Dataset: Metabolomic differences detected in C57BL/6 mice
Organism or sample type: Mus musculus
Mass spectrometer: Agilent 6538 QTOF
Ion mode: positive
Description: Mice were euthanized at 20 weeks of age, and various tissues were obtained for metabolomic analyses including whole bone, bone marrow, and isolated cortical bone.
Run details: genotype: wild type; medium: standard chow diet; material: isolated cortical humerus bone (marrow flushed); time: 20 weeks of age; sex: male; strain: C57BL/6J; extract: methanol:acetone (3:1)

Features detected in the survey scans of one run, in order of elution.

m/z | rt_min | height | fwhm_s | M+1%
437.190 | 23.95 | 4.2e3 | 15 | -
709.810 | 23.95 | 1.2e3 | 25 | -
406.944 | 23.98 | 1.4e3 | 25 | -
490.868 | 23.98 | 1.3e3 | 14 | -
306.158 | 23.98 | 1.1e3 | 26 | -
291.116 | 24.00 | 2.1e3 | 29 | -
369.258 | 24.00 | 1.9e3 | 12 | -
771.845 | 24.00 | 1.8e3 | 67 | -
610.902 | 24.00 | 1.4e3 | 31 | -
708.800 | 24.00 | 1.2e3 | 18 | -
340.028 | 24.02 | 1.1e3 | 22 | -
438.194 | 24.02 | 1.1e3 | 15 | -
556.848 | 24.05 | 4.2e3 | 25 | -
734.802 | 24.05 | 1.5e3 | 11 | -
530.847 | 24.05 | 1.4e3 | 23 | -
315.181 | 24.05 | 1.3e3 | 8 | -
238.949 | 24.05 | 1.2e3 | 7 | -
108.903 | 24.05 | 1.1e3 | 34 | -
107.965 | 24.07 | 6.0e3 | 42 | -
812.840 | 24.07 | 1.7e3 | 53 | -
870.769 | 24.07 | 1.3e3 | 37 | -
158.026 | 24.07 | 1.2e3 | 10 | -
190.155 | 24.07 | 1.1e3 | 57 | -
438.187 | 24.07 | 1.1e3 | 27 | -
240.224 | 24.09 | 2.1e3 | 15 | -
252.959 | 24.09 | 1.8e3 | 35 | -
114.114 | 24.09 | 1.3e3 | 10 | -
300.983 | 24.09 | 1.2e3 | 34 | -
267.113 | 24.09 | 1.2e3 | 18 | -
582.865 | 24.09 | 1.1e3 | 14 | -
776.781 | 24.09 | 1.1e3 | 11 | -
404.905 | 24.11 | 3.8e3 | 15 | -
252.965 | 24.11 | 2.1e3 | 35 | -
664.874 | 24.11 | 1.4e3 | 27 | -
241.039 | 24.11 | 1.1e3 | 26 | -
269.985 | 24.14 | 2.4e3 | 41 | -
908.823 | 24.14 | 1.0e3 | 27 | -
158.013 | 24.16 | 1.2e3 | 10 | -
328.230 | 24.16 | 1.0e3 | 44 | -
120.983 | 24.18 | 7.0e3 | 22 | -
231.058 | 24.18 | 3.5e3 | 7 | -
379.913 | 24.18 | 1.4e3 | 8 | -
303.135 | 24.18 | 1.2e3 | 25 | -
162.992 | 24.20 | 6.2e3 | 95 | -
744.848 | 24.20 | 2.5e3 | 19 | -
168.151 | 24.20 | 1.6e3 | 23 | -
802.788 | 24.20 | 1.4e3 | 19 | -
938.759 | 24.20 | 1.3e3 | 33 | -
582.856 | 24.20 | 1.1e3 | 54 | -
403.066 | 24.20 | 1.1e3 | 26 | -
420.875 | 24.23 | 5.0e3 | 35 | -
453.164 | 24.23 | 1.4e3 | 8 | -
295.936 | 24.23 | 1.3e3 | 23 | -
614.810 | 24.23 | 1.1e3 | 34 | -
165.009 | 24.27 | 1.9e3 | 15 | -
650.843 | 24.27 | 1.2e3 | 16 | -
168.156 | 24.30 | 1.5e3 | 30 | -
610.910 | 24.30 | 1.4e3 | 23 | -
148.979 | 24.30 | 1.2e3 | 12 | -
682.794 | 24.30 | 1.1e3 | 19 | -
231.053 | 24.32 | 3.0e3 | 15 | -
353.047 | 24.32 | 1.2e3 | 33 | -
635.023 | 24.34 | 1.2e3 | 12 | -
158.026 | 24.34 | 1.1e3 | 20 | -
200.950 | 24.36 | 4.5e3 | 22 | -
453.157 | 24.36 | 1.2e3 | 16 | -
198.993 | 24.39 | 1.3e3 | 33 | -
114.088 | 24.39 | 1.0e3 | 11 | -
298.965 | 24.43 | 3.6e3 | 76 | -
340.028 | 24.43 | 1.4e3 | 14 | -
367.030 | 24.43 | 1.3e3 | 8 | -
120.983 | 24.45 | 5.9e3 | 8 | -
204.053 | 24.45 | 1.7e3 | 18 | -
149.115 | 24.45 | 1.6e3 | 8 | -
830.796 | 24.45 | 1.3e3 | 16 | -
502.923 | 24.45 | 1.3e3 | 42 | -
379.913 | 24.48 | 1.9e3 | 12 | -
188.141 | 24.48 | 1.5e3 | 25 | -
405.255 | 24.48 | 1.1e3 | 11 | -
355.272 | 24.48 | 1.1e3 | 19 | -
215.139 | 24.50 | 1.4e3 | 12 | -
596.886 | 24.50 | 1.1e3 | 15 | -
363.076 | 24.52 | 1.1e3 | 15 | -
231.058 | 24.54 | 3.0e3 | 22 | -
269.985 | 24.54 | 2.4e3 | 8 | -
694.824 | 24.54 | 1.2e3 | 25 | -
404.912 | 24.57 | 2.4e3 | 19 | -
198.121 | 24.57 | 2.2e3 | 22 | -
296.990 | 24.57 | 1.4e3 | 61 | -
598.842 | 24.57 | 1.2e3 | 14 | -
296.091 | 24.57 | 1.0e3 | 25 | -
736.529 | 24.57 | 1.0e3 | 30 | -
336.918 | 24.59 | 2.9e3 | 15 | -
203.026 | 24.59 | 1.2e3 | 12 | -
596.894 | 24.59 | 1.0e3 | 29 | -
473.949 | 24.61 | 1.1e3 | 16 | -
291.116 | 24.64 | 1.8e3 | 11 | -
305.148 | 24.66 | 3.9e3 | 10 | -
800.848 | 24.66 | 1.2e3 | 33 | -
746.881 | 24.66 | 1.1e3 | 20 | -
